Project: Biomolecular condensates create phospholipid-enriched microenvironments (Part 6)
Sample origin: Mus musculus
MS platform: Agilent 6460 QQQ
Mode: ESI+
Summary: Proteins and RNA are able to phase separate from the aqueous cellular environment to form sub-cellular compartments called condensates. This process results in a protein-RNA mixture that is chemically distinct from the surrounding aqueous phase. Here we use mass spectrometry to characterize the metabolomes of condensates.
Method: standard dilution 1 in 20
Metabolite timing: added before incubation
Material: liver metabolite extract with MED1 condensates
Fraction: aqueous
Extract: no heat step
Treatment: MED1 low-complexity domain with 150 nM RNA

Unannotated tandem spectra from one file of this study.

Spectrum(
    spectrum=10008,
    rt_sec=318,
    moz=[184.100],
    intensity=[100]
)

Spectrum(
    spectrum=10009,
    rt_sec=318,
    moz=[627.500],
    intensity=[100]
)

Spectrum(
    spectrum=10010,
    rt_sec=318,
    moz=[625.500],
    intensity=[100]
)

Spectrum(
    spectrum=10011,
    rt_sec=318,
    moz=[623.500],
    intensity=[100]
)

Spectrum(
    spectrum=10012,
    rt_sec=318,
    moz=[570.600],
    intensity=[100]
)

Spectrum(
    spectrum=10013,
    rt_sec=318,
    moz=[184.100],
    intensity=[100]
)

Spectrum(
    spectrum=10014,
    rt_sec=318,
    moz=[605.600],
    intensity=[100]
)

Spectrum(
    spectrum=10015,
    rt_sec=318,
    moz=[603.500],
    intensity=[100]
)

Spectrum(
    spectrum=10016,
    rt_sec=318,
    moz=[601.500],
    intensity=[100]
)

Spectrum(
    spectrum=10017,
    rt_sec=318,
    moz=[599.500],
    intensity=[100]
)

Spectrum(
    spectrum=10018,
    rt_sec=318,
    moz=[184.100],
    intensity=[100]
)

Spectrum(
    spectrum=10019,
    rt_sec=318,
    moz=[597.500],
    intensity=[100]
)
